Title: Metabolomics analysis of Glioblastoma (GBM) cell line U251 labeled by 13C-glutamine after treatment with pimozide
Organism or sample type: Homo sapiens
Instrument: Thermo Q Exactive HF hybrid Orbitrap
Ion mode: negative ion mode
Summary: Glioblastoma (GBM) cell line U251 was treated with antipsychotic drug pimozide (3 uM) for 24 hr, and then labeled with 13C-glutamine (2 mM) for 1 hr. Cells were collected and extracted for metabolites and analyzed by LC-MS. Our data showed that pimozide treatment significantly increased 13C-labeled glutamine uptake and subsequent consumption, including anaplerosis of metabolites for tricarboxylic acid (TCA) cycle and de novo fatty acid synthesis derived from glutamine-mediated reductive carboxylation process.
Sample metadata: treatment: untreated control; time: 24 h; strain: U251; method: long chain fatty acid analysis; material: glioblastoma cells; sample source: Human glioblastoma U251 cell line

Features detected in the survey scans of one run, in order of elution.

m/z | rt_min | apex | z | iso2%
349.237 | 15.47 | 1.3e5 | 1 | -
363.252 | 15.47 | 8.4e4 | - | -
671.269 | 15.47 | 3.9e5 | 1 | -
725.325 | 15.47 | 1.2e5 | 1 | -
392.272 | 15.47 | 6.9e4 | - | -
223.134 | 15.48 | 6.6e4 | - | -
353.307 | 15.49 | 1.3e5 | - | -
753.230 | 15.49 | 4.2e5 | 1 | 17
337.236 | 15.49 | 3.0e5 | 1 | -
421.264 | 15.49 | 1.7e5 | 1 | -
641.428 | 15.49 | 1.5e5 | - | -
673.268 | 15.49 | 1.4e5 | 1 | -
520.377 | 15.49 | 1.2e5 | 1 | -
358.995 | 15.49 | 8.9e4 | - | -
624.207 | 15.49 | 6.7e4 | - | -
351.252 | 15.49 | 2.4e5 | 1 | -
608.430 | 15.49 | 1.3e5 | 1 | -
539.504 | 15.49 | 1.1e5 | 1 | -
622.447 | 15.49 | 7.1e4 | 1 | -
455.014 | 15.49 | 6.8e4 | - | -
387.252 | 15.49 | 6.5e4 | - | -
419.239 | 15.50 | 7.0e4 | - | -
327.255 | 15.51 | 3.1e5 | 1 | -
455.375 | 15.51 | 1.1e5 | 1 | -
423.007 | 15.51 | 6.7e4 | - | -
483.300 | 15.51 | 3.3e5 | 1 | 7
297.244 | 15.52 | 7.3e4 | - | -
365.237 | 15.53 | 1.3e5 | - | -
763.566 | 15.55 | 1.2e5 | - | -
743.460 | 15.55 | 6.4e4 | 1 | -
405.266 | 15.56 | 8.8e4 | - | -
375.252 | 15.56 | 1.6e5 | 1 | -
353.270 | 15.56 | 2.8e5 | 1 | -
389.268 | 15.57 | 1.1e5 | 1 | -
636.463 | 15.58 | 1.2e5 | - | -
511.340 | 15.58 | 6.5e4 | 1 | -
443.338 | 15.58 | 2.6e5 | 1 | -
497.326 | 15.58 | 1.3e5 | 1 | 20
433.352 | 15.58 | 1.2e5 | - | -
434.355 | 15.58 | 7.3e4 | - | -
435.355 | 15.59 | 6.4e4 | - | -
432.348 | 15.59 | 1.4e5 | - | -
396.219 | 15.59 | 6.3e4 | 1 | -
627.413 | 15.60 | 6.4e4 | 1 | -
677.462 | 15.61 | 1.0e5 | 1 | -
799.524 | 15.61 | 8.4e4 | - | -
767.530 | 15.61 | 6.4e4 | 1 | -
690.474 | 15.61 | 1.2e5 | 1 | -
785.509 | 15.61 | 9.3e4 | - | -
714.522 | 15.61 | 6.5e4 | 1 | -
676.459 | 15.61 | 2.5e5 | - | -
766.527 | 15.62 | 1.4e5 | - | -
780.543 | 15.62 | 7.6e4 | - | -
425.364 | 15.62 | 1.2e5 | 1 | -
410.364 | 15.65 | 8.4e4 | 1 | -
353.270 | 15.66 | 3.5e5 | 1 | -
375.252 | 15.66 | 2.5e5 | 1 | -
389.267 | 15.66 | 1.8e5 | 1 | 11
615.537 | 15.66 | 8.6e4 | 1 | -
439.379 | 15.66 | 8.2e4 | - | -
415.322 | 15.66 | 2.8e5 | 1 | -
357.280 | 15.66 | 6.4e4 | - | -
527.326 | 15.66 | 1.6e5 | 1 | -
355.286 | 15.68 | 2.8e5 | 1 | -
627.413 | 15.70 | 6.7e4 | 1 | -
479.375 | 15.71 | 1.1e5 | - | -
790.527 | 15.71 | 1.0e5 | 1 | -
325.275 | 15.73 | 3.0e5 | 1 | -
399.253 | 15.73 | 8.5e4 | 1 | -
485.349 | 15.73 | 7.9e4 | 1 | -
341.271 | 15.73 | 1.0e5 | - | -
353.307 | 15.74 | 4.1e5 | 1 | -
397.333 | 15.75 | 1.8e5 | 1 | -
525.380 | 15.75 | 1.4e5 | 1 | -
664.458 | 15.77 | 1.0e5 | 1 | -
427.235 | 15.78 | 2.8e5 | 1 | -
571.353 | 15.78 | 7.6e4 | 1 | -
441.250 | 15.79 | 1.5e5 | - | -
714.473 | 15.79 | 9.5e4 | 1 | -
438.396 | 15.82 | 1.5e5 | 1 | -
740.510 | 15.82 | 6.4e4 | 1 | -
425.268 | 15.82 | 1.3e5 | 1 | -
439.283 | 15.82 | 8.8e4 | - | -
697.434 | 15.83 | 9.0e4 | 1 | -
403.264 | 15.84 | 1.6e5 | 1 | -
375.252 | 15.84 | 9.6e4 | 1 | -
479.338 | 15.84 | 9.9e4 | 1 | -
541.270 | 15.85 | 1.1e5 | 1 | -
353.270 | 15.85 | 8.6e4 | - | -
493.354 | 15.85 | 6.8e4 | - | -
719.537 | 15.88 | 3.7e5 | 1 | 13
777.580 | 15.88 | 2.7e5 | 1 | 14
787.532 | 15.88 | 1.0e5 | - | -
479.375 | 15.88 | 1.0e5 | - | -
395.354 | 15.91 | 1.4e5 | - | -
641.428 | 15.92 | 9.5e4 | 1 | -
369.302 | 15.94 | 6.1e4 | 1 | -
424.380 | 15.95 | 1.4e5 | 1 | -
778.519 | 15.95 | 1.0e5 | 1 | -
375.267 | 15.96 | 9.1e4 | - | -
792.542 | 15.97 | 3.4e5 | - | -
794.550 | 15.97 | 6.5e4 | 1 | -
793.545 | 15.97 | 1.6e5 | - | -
455.338 | 15.98 | 6.6e4 | - | -
308.268 | 15.98 | 1.2e5 | 1 | -
245.103 | 15.99 | 7.6e4 | - | -
379.298 | 15.99 | 7.0e4 | - | -
389.328 | 15.99 | 4.0e5 | 1 | -
351.252 | 15.99 | 6.1e4 | - | -
196.026 | 16.00 | 1.7e5 | - | -
717.521 | 16.00 | 2.8e5 | 1 | -
355.286 | 16.00 | 2.0e5 | 1 | -
731.538 | 16.00 | 1.3e5 | 1 | 19
329.270 | 16.00 | 8.2e4 | - | -
345.280 | 16.02 | 2.9e5 | 1 | 7
401.328 | 16.04 | 7.3e4 | 1 | -
387.312 | 16.04 | 6.6e4 | 1 | -
463.343 | 16.06 | 2.0e5 | 1 | -
477.359 | 16.06 | 1.4e5 | - | -
455.339 | 16.10 | 7.8e4 | 1 | -
719.536 | 16.10 | 7.0e4 | 1 | -
310.275 | 16.10 | 2.5e5 | 1 | -
780.543 | 16.10 | 1.4e5 | - | -
766.527 | 16.11 | 3.0e5 | 1 | 16
383.296 | 16.11 | 1.4e5 | 1 | -
227.165 | 16.11 | 7.2e4 | - | -
781.547 | 16.11 | 6.7e4 | 1 | -
320.999 | 16.12 | 8.0e4 | - | -
689.551 | 16.13 | 1.6e5 | 1 | 21
483.270 | 16.13 | 9.5e4 | - | -
469.255 | 16.13 | 6.6e4 | - | -
376.286 | 16.13 | 6.8e4 | - | -
735.533 | 16.13 | 1.6e5 | 1 | -
418.257 | 16.13 | 6.9e4 | - | -
337.293 | 16.14 | 1.4e5 | - | -
279.008 | 16.14 | 6.5e4 | - | -
416.286 | 16.14 | 1.2e5 | - | -
749.548 | 16.14 | 1.1e5 | 1 | -
676.598 | 16.14 | 8.0e4 | - | -
434.208 | 16.14 | 7.6e4 | - | -
383.016 | 16.15 | 6.1e4 | - | -
675.596 | 16.15 | 1.8e5 | - | -
391.001 | 16.15 | 8.0e4 | - | -
265.011 | 16.15 | 6.6e4 | - | -
433.206 | 16.15 | 2.6e5 | - | -
639.535 | 16.15 | 2.2e5 | 1 | -
351.009 | 16.15 | 8.3e4 | - | -
373.187 | 16.15 | 6.4e4 | - | -
199.098 | 16.15 | 6.3e4 | - | -
369.258 | 16.15 | 1.9e5 | 1 | 32
331.139 | 16.15 | 7.8e4 | - | -
368.242 | 16.15 | 7.5e4 | - | -
187.098 | 16.15 | 7.2e4 | - | -
185.006 | 16.16 | 7.0e4 | - | -
213.077 | 16.16 | 6.5e4 | - | -
336.992 | 16.16 | 6.3e4 | - | -
393.277 | 16.16 | 6.1e4 | - | -
403.196 | 16.16 | 8.4e4 | - | -
384.312 | 16.16 | 1.5e5 | - | -
389.183 | 16.16 | 8.1e4 | - | -
467.229 | 16.16 | 3.1e5 | 1 | -
475.290 | 16.16 | 1.2e5 | - | -
315.145 | 16.16 | 8.3e4 | - | -
495.406 | 16.16 | 8.3e4 | - | -
217.012 | 16.16 | 7.6e4 | - | -
441.232 | 16.17 | 2.0e5 | - | -
255.088 | 16.17 | 9.0e4 | - | -
349.012 | 16.17 | 8.7e4 | - | -
367.274 | 16.17 | 8.6e4 | - | -
504.406 | 16.17 | 1.6e5 | - | -
257.103 | 16.17 | 1.1e5 | - | -
339.181 | 16.17 | 9.1e4 | - | -
466.232 | 16.17 | 9.0e4 | - | -
653.465 | 16.17 | 1.0e5 | - | -
410.268 | 16.17 | 9.6e4 | - | -
348.253 | 16.17 | 9.3e4 | - | -
189.041 | 16.17 | 8.8e4 | - | -
231.088 | 16.18 | 1.2e5 | - | -
267.009 | 16.18 | 1.4e5 | - | -
309.171 | 16.18 | 9.9e4 | - | -
381.196 | 16.18 | 3.6e5 | - | -
343.286 | 16.18 | 2.1e5 | - | -
671.521 | 16.18 | 1.9e5 | 1 | -
245.103 | 16.18 | 1.9e5 | - | -
287.278 | 16.18 | 1.5e5 | - | -
345.155 | 16.18 | 1.5e5 | - | -
299.015 | 16.18 | 1.2e5 | - | -
459.227 | 16.18 | 1.1e5 | - | -
317.006 | 16.18 | 1.1e5 | - | -
419.193 | 16.18 | 6.4e4 | - | -
186.114 | 16.18 | 3.7e5 | - | -
433.254 | 16.18 | 2.8e5 | - | -
325.185 | 16.18 | 2.5e5 | - | -
434.295 | 16.18 | 2.3e5 | - | -
447.271 | 16.18 | 2.1e5 | - | -
327.274 | 16.18 | 1.8e5 | - | -
293.176 | 16.18 | 1.7e5 | - | -
311.168 | 16.18 | 1.7e5 | - | -
353.197 | 16.18 | 1.6e5 | - | -
403.167 | 16.18 | 9.1e4 | - | -
